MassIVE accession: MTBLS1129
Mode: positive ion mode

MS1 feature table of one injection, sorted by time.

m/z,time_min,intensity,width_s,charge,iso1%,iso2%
421.049,0.55,2.4e3,3,-,-,-
403.033,0.55,2.3e3,3,-,-,-
452.039,0.55,2.2e3,2,-,-,-
340.996,0.55,2.0e3,1,-,-,-
110.975,0.55,1.4e4,3,-,-,-
136.024,0.55,1.0e4,2,-,-,-
309.049,0.55,9.1e3,2,-,-,-
119.017,0.55,7.7e3,2,-,-,-
220.020,0.55,5.2e3,3,-,-,-
154.033,0.55,5.1e3,3,-,-,-
459.015,0.55,3.6e3,2,-,-,-
267.979,0.55,3.6e3,3,-,-,-
377.021,0.55,3.3e3,3,-,-,-
211.034,0.55,3.2e3,2,-,-,-
146.995,0.55,3.2e3,2,-,-,-
180.542,0.55,3.1e3,3,-,-,-
137.989,0.55,2.7e3,1,-,-,-
414.981,0.55,2.7e3,2,-,-,-
318.994,0.55,2.7e3,2,-,-,-
178.985,0.55,2.3e3,2,-,-,-
395.032,0.55,2.1e3,2,-,-,-
332.999,0.55,2.1e3,2,-,-,-
171.536,0.55,2.1e3,3,-,-,-
297.014,0.56,9.3e3,2,-,-,-
252.988,0.56,8.3e3,3,-,-,-
158.504,0.56,7.2e3,3,-,-,-
193.001,0.56,7.1e3,5,-,-,-
278.054,0.56,6.8e3,1,-,-,-
167.509,0.56,6.6e3,3,-,-,-
393.001,0.56,6.4e3,2,-,-,-
183.006,0.56,5.1e3,2,2,14,-
206.034,0.56,4.6e3,3,-,-,-
174.001,0.56,4.5e3,2,-,-,-
365.006,0.56,3.9e3,1,-,-,-
315.024,0.56,3.6e3,2,-,-,-
230.001,0.56,3.5e3,2,2,29,-
249.042,0.56,3.4e3,4,-,-,-
353.012,0.56,3.4e3,2,-,-,-
354.936,0.56,3.1e3,3,-,-,-
387.045,0.56,2.7e3,1,-,-,-
172.045,0.56,2.3e3,2,-,-,-
94.515,0.56,2.2e3,3,-,-,-
408.971,0.56,2.1e3,2,-,-,-
466.940,0.56,2.1e3,3,-,-,-
388.075,0.56,2.0e3,3,-,-,-
226.961,0.56,1.2e4,3,-,-,-
237.992,0.56,7.7e3,3,-,-,-
234.028,0.56,6.3e3,4,-,-,-
339.006,0.56,2.9e3,2,2,33,-
149.498,0.56,2.5e3,3,-,-,-
239.013,0.56,2.4e3,3,-,-,-
302.969,0.57,9.5e3,3,-,-,-
191.978,0.57,4.4e3,3,-,-,-
320.979,0.57,3.3e3,3,-,-,-
482.914,0.57,2.3e3,2,-,-,-
282.016,0.57,2.0e3,3,-,-,-
96.044,0.57,2.9e3,2,-,-,-
317.982,0.59,2.3e3,3,-,-,-
258.943,0.59,6.9e3,3,-,-,-
108.513,0.59,2.3e3,3,-,-,-
119.035,0.60,1.3e4,3,-,-,-
272.967,0.60,4.6e3,2,-,-,-
237.989,0.60,7.3e3,3,-,-,-
295.064,0.60,5.6e3,3,-,-,-
205.020,0.60,4.8e3,3,-,-,-
117.519,0.60,3.7e3,2,-,-,-
184.106,0.61,2.1e3,2,-,-,-
185.022,0.62,3.7e3,3,-,-,-
194.152,0.63,4.6e3,4,-,-,-
172.955,0.63,2.8e3,14,-,-,-
129.979,0.63,2.8e3,2,-,-,-
182.984,0.63,3.8e3,16,-,-,-
184.002,0.63,3.0e3,6,-,-,-
257.979,0.63,2.6e3,3,-,-,-
145.001,0.63,2.1e3,7,-,-,-
229.152,0.64,7.8e3,3,1,14,-
255.942,0.64,4.4e3,3,-,-,-
279.907,0.64,2.4e3,6,-,-,-
218.980,0.65,4.1e3,4,-,-,-
112.978,0.65,3.8e3,12,-,-,-
276.984,0.65,2.1e3,4,-,-,-
282.119,0.67,5.2e3,4,1,17,-
265.020,0.67,4.3e3,3,-,-,-
405.206,0.67,3.5e3,4,-,-,-
278.020,0.68,3.4e3,3,-,-,-
221.014,0.68,2.7e3,5,-,-,-
125.515,0.68,2.6e3,3,-,-,-
130.049,0.68,1.3e4,3,-,-,-
136.014,0.68,1.0e4,3,-,-,-
158.153,0.68,5.4e3,4,1,15,-
255.006,0.68,4.4e3,8,-,-,-
167.996,0.68,3.3e3,3,-,-,-
223.029,0.68,2.9e3,4,-,-,-
334.113,0.69,4.8e3,5,1,18,-
316.101,0.69,4.5e3,1,-,-,-
273.041,0.69,4.3e3,3,-,-,-
390.071,0.69,3.5e3,4,-,-,-
374.104,0.69,3.5e3,4,1,16,-
227.032,0.69,2.7e3,2,-,-,-
320.946,0.69,2.5e3,4,-,-,-
